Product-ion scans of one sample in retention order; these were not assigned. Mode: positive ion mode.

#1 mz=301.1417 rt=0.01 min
301.1424 | 100
106.0658 | 7
102.0922 | 5
91.9317 | 1
107.0698 | 1
98.9765 | 1
153.9419 | 1

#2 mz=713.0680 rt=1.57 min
179.0409 | 100
177.0440 | 100
285.0477 | 88
338.0511 | 69
340.0480 | 57
287.0447 | 50
283.0508 | 34
336.0537 | 25
71.0379 | 24
181.0381 | 23
88.0642 | 18
393.0519 | 15
342.0453 | 13
391.0538 | 10
90.0614 | 10
446.0536 | 8
73.0349 | 8
232.0447 | 7
289.0421 | 7
444.0609 | 6
91.9308 | 4
395.0517 | 3

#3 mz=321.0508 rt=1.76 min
195.0423 | 100
83.0500 | 51
321.0511 | 38
127.0159 | 23
165.0315 | 21
113.0004 | 19
183.0422 | 11
71.0500 | 9
97.0056 | 8
201.0529 | 8
279.0403 | 6
229.0031 | 5
82.9901 | 5
119.0709 | 5
215.0684 | 5
197.0577 | 4
196.0457 | 4
59.0614 | 4
55.0551 | 4
60.0565 | 3
261.0289 | 3
179.0473 | 3

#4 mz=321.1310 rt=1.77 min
195.0423 | 100
321.1315 | 93
83.0500 | 50
127.0160 | 23
165.0315 | 22
113.0004 | 20
183.0421 | 11
97.0057 | 8
279.0401 | 7
71.0500 | 7
201.0526 | 7
196.0457 | 6
82.9901 | 6
215.0688 | 6
101.0604 | 5
229.0027 | 5
55.0552 | 4
59.0613 | 4
119.0708 | 4
197.0577 | 4
261.0295 | 3
179.0472 | 3

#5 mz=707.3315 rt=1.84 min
403.1873 | 100
492.2144 | 19
373.1396 | 19
388.1636 | 19
524.2405 | 18
404.1917 | 15
556.2662 | 8
555.2598 | 7
611.2520 | 7
194.0817 | 6
59.0614 | 5
493.2204 | 5
152.0711 | 4
389.1689 | 4
643.2757 | 4
525.2447 | 4
374.1457 | 3
299.1389 | 3

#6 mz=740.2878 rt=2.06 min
326.0863 | 100
327.0895 | 13
291.1173 | 11
184.0742 | 10
104.1073 | 4
86.0970 | 3

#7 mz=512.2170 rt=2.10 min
195.0422 | 100
495.1921 | 84
83.0499 | 38
439.1291 | 28
165.0315 | 15
496.1957 | 15
189.0317 | 13
181.0265 | 12
113.0004 | 10
313.1206 | 7
369.1833 | 6
245.0942 | 5
196.0456 | 4
127.0159 | 4
440.1329 | 4
55.0219 | 4

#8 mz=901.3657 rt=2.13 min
487.1635 | 100
488.1670 | 13
437.1949 | 13

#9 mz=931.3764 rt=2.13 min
517.1741 | 100
437.1946 | 19
518.1775 | 15

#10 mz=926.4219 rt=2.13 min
495.1922 | 100
195.0423 | 47
119.0861 | 42
439.1295 | 30
83.0500 | 20
415.2125 | 16
496.1962 | 14
135.0809 | 12
181.0265 | 11
369.1837 | 8
313.1202 | 6
165.0317 | 6
189.0314 | 5
113.0004 | 5
127.0161 | 4
107.0862 | 4

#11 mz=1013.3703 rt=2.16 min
517.1741 | 100
549.2003 | 80
487.1633 | 43
518.1777 | 32
519.1882 | 28
550.2038 | 14
488.1671 | 5
127.0157 | 5
520.1934 | 5
189.0318 | 3

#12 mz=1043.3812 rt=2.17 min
517.1743 | 100
549.2003 | 76
518.1773 | 15
550.2036 | 12
127.0161 | 6
91.9313 | 4

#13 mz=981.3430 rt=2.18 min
517.1743 | 100
487.1636 | 48
518.1778 | 18
488.1656 | 8
519.1889 | 5

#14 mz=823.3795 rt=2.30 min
437.1948 | 100
438.1985 | 16
409.1752 | 15
91.9334 | 5

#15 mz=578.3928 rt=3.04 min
184.0739 | 100
520.3417 | 26
86.0973 | 13
125.0003 | 7
59.0614 | 5
521.3452 | 4
104.1078 | 3
60.0817 | 3

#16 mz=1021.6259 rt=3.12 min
184.0739 | 100
520.3416 | 32
86.0972 | 15
125.0003 | 8
521.3449 | 5
104.1077 | 5
185.0770 | 3

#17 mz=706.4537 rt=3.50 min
259.1697 | 100
203.1074 | 15
260.1732 | 10
59.0613 | 8
57.0708 | 4
189.0317 | 3

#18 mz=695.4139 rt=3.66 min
695.4167 | 100
59.0613 | 90
91.9305 | 13
443.2406 | 10
88.1129 | 4
417.2234 | 3
102.1280 | 3
133.0864 | 3

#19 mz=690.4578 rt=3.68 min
259.1698 | 100
203.1071 | 16
260.1731 | 12
59.0613 | 10
673.2795 | 5
57.0707 | 4
188.0837 | 3

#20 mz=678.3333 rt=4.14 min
637.3066 | 100
581.2441 | 80
337.0241 | 64
525.1816 | 50
393.0869 | 31
83.0499 | 30
147.1171 | 29
638.3101 | 26
57.0708 | 19
582.2477 | 18
469.1188 | 14
239.0471 | 11
526.1851 | 9
175.0157 | 5
338.0275 | 5
141.0702 | 5
227.0471 | 5
91.0550 | 5
163.0157 | 4
159.0808 | 4
151.0157 | 3
169.0764 | 3

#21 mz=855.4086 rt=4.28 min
855.4086 | 100
441.2029 | 67
487.1636 | 58
189.0314 | 21
91.9335 | 10
323.1389 | 10
120.0814 | 8
184.0744 | 8
624.6422 | 6
401.2050 | 6
218.1570 | 5
98.0661 | 5
203.8438 | 5
149.0909 | 5

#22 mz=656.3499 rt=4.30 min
639.3228 | 100
331.1315 | 66
433.1549 | 54
175.0159 | 33
640.3264 | 28
387.1942 | 28
83.0500 | 25
117.0106 | 24
377.0922 | 23
181.0266 | 21
369.1836 | 11
147.0210 | 9
332.1348 | 8
321.0299 | 7
434.1591 | 7
275.0692 | 7
583.2568 | 7
227.0476 | 6
57.0709 | 6
231.0786 | 6
313.1211 | 5
165.0317 | 5

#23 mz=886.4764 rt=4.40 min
218.1545 | 100
184.0738 | 23
669.3328 | 13
219.1584 | 11
91.9315 | 10
691.3147 | 9
190.1239 | 3
216.1384 | 3

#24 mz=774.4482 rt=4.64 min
74.0974 | 100
401.2101 | 16
701.3607 | 14
189.0319 | 13
245.0945 | 7
241.0626 | 5
83.0499 | 5
774.4500 | 5
73.0770 | 4

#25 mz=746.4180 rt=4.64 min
189.0318 | 100
401.2099 | 74
701.3593 | 63
245.0943 | 53
241.0628 | 43
83.0500 | 32
702.3635 | 20
402.2143 | 11
71.0500 | 8
57.0709 | 7
91.9304 | 6
101.0603 | 6
190.0350 | 4

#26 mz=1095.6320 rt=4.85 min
427.3044 | 100
691.3151 | 43
184.0740 | 19
692.3193 | 13
428.3072 | 13
86.0971 | 5

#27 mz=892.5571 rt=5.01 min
219.1022 | 100
259.1698 | 90
163.0394 | 58
203.1072 | 21
260.1727 | 12
892.5515 | 11
219.1744 | 9
745.3961 | 8
184.0743 | 8
220.1050 | 7
91.9304 | 7
541.2770 | 5
104.1076 | 5

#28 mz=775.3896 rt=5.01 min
59.0614 | 100
184.0740 | 37
91.9293 | 14
86.0973 | 4
91.9354 | 3
73.0292 | 3

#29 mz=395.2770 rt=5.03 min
59.0613 | 100
395.2779 | 85

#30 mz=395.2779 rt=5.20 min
59.0614 | 100
395.2795 | 30
82.9457 | 14
357.2390 | 7
358.2423 | 3

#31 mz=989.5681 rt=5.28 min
659.2889 | 100
184.0740 | 27
660.2928 | 22
353.2670 | 10
914.5131 | 10
86.0973 | 7
915.5124 | 6
125.0003 | 4

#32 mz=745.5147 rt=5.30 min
313.2059 | 100
415.2382 | 53
331.2166 | 47
59.0614 | 29
295.1945 | 22
314.2072 | 9
387.2446 | 7
416.2394 | 7
369.2336 | 7
699.5090 | 7
332.2201 | 6
607.4607 | 5
184.0741 | 4
625.4706 | 4

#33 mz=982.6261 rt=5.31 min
259.1698 | 100
184.0739 | 31
203.1071 | 22
260.1730 | 8
86.0973 | 8
219.1020 | 6
163.0393 | 6
188.0840 | 4
125.0001 | 3

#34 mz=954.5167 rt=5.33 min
184.0740 | 100
86.0973 | 19
954.5172 | 17
125.0004 | 12
91.9297 | 6
185.0774 | 4
104.1076 | 4

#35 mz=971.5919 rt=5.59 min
971.5886 | 100
184.0740 | 98
86.0973 | 21
125.0003 | 12
529.2785 | 8
693.3975 | 8
369.2040 | 4
715.5136 | 4
107.9568 | 4
91.9334 | 4
719.4200 | 4
185.0782 | 4
385.2021 | 4
443.2450 | 4
301.1798 | 3
219.1754 | 3

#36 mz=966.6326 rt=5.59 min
259.1699 | 100
203.1073 | 21
184.0740 | 15
260.1732 | 12
188.0837 | 4
86.0973 | 4

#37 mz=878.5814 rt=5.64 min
163.1122 | 100
415.1767 | 70
527.3024 | 58
107.0499 | 51
471.2395 | 50
219.1752 | 44
83.0500 | 39
184.0737 | 32
637.3033 | 25
149.0602 | 24
693.3630 | 19
675.3537 | 14
563.2291 | 13
731.4172 | 12
581.2390 | 12
91.9313 | 11
528.3065 | 11
416.1794 | 11
749.4290 | 10
159.0807 | 9
472.2413 | 9
583.3643 | 8

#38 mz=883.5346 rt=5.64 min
883.5406 | 100
184.0741 | 51
219.1748 | 24
86.0972 | 11
487.1677 | 5
163.1129 | 4
91.9343 | 4
91.9280 | 4
441.2044 | 3
125.0005 | 3
88.1129 | 2
631.4888 | 2
632.5087 | 2
605.3514 | 2
815.5731 | 2
866.5701 | 2
102.1283 | 2

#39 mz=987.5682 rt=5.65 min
184.0741 | 100
987.5714 | 41
86.0973 | 30
125.0003 | 14
913.5088 | 4

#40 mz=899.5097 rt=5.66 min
184.0740 | 100
899.5073 | 23
86.0972 | 21
125.0004 | 10
91.9292 | 8
185.0776 | 6

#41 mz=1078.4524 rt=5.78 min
184.0740 | 100
86.0972 | 25
1078.4497 | 24
125.0006 | 16
1042.4836 | 4
185.0773 | 4
91.9316 | 4
104.1076 | 3

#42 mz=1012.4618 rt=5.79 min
184.0740 | 100
86.0973 | 26
1012.4706 | 16
125.0004 | 16
91.9286 | 6
976.4941 | 3

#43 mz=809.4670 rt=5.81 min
59.0614 | 100
184.0748 | 30
91.9287 | 22
809.4578 | 19
113.0964 | 5
86.0972 | 4
654.6797 | 4

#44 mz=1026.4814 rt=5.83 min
184.0740 | 100
86.0973 | 24
1026.4850 | 17
125.0007 | 15
91.9335 | 4
91.9276 | 3
185.0776 | 3

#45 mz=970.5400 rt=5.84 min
184.0741 | 100
86.0973 | 18
125.0004 | 16
970.5372 | 10
91.9279 | 8
185.0775 | 5
91.9344 | 5

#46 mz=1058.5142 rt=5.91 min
184.0740 | 100
86.0973 | 20
125.0005 | 14
1058.5222 | 12
1022.5232 | 7
185.0770 | 5

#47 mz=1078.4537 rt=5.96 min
184.0739 | 100
86.0973 | 28
1078.4501 | 24
125.0005 | 12
91.9331 | 8
104.1077 | 4

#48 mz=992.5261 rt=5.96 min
184.0740 | 100
86.0973 | 24
125.0006 | 15
992.5162 | 14
699.5153 | 7
956.5391 | 4

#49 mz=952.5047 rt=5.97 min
184.0739 | 100
86.0973 | 24
125.0006 | 11
952.4946 | 10
185.0767 | 3

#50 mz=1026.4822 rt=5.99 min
184.0740 | 100
86.0973 | 25
1026.4799 | 15
125.0003 | 11
185.0771 | 5
968.5277 | 4
990.4995 | 4

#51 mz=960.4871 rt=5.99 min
184.0740 | 100
86.0972 | 22
125.0004 | 12
960.4828 | 10

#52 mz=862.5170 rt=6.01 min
184.0740 | 100
86.0972 | 16
862.5154 | 15
91.9316 | 10
125.0003 | 10

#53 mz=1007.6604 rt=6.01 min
184.0741 | 100
86.0973 | 24
125.0004 | 13
259.1700 | 8
91.9331 | 4
933.5685 | 4

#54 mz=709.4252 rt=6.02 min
59.0614 | 100
184.0740 | 27
91.9331 | 18
91.9270 | 5
88.1128 | 4
709.4207 | 4
60.0817 | 3
102.1283 | 3
125.0002 | 3

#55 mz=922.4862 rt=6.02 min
184.0739 | 100
86.0973 | 19
125.0006 | 11
922.4843 | 8
185.0765 | 5
864.5003 | 5

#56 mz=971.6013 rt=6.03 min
184.0741 | 100
897.5149 | 44
86.0974 | 23
898.5195 | 22
125.0004 | 14
858.4523 | 11
219.1756 | 8
869.5203 | 8
857.4529 | 6
915.5229 | 6
185.0777 | 6
859.4611 | 5
896.5010 | 4

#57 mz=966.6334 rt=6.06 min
259.1700 | 100
219.1023 | 90
184.0740 | 63
163.0396 | 59
203.1074 | 21
219.1748 | 18
86.0972 | 13
260.1740 | 12
220.1061 | 8
125.0001 | 8
163.1121 | 7
764.4079 | 7
745.3924 | 5
91.9337 | 5
820.4626 | 4
338.1748 | 4
91.9278 | 3
527.3024 | 3
356.1839 | 3
486.2269 | 3
83.0500 | 3

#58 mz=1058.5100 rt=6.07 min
184.0739 | 100
86.0973 | 25
125.0003 | 16
1058.5112 | 15
1022.5408 | 6
185.0773 | 5
104.1075 | 3

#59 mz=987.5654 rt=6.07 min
184.0741 | 100
913.4910 | 28
86.0973 | 28
125.0004 | 16
914.4850 | 11
987.5740 | 8
185.0771 | 4
791.4359 | 3

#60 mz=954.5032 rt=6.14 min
184.0740 | 100
86.0972 | 21
954.5114 | 12
125.0006 | 10
91.9304 | 8
185.0779 | 3

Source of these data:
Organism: Homo sapiens
MS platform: Q-Exactive
Preparation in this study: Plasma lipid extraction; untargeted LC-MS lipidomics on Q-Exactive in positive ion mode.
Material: plasma
Clinical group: early-stage lung cancer
Method: positive mode LC-MS, Q-Exactive
Dataset: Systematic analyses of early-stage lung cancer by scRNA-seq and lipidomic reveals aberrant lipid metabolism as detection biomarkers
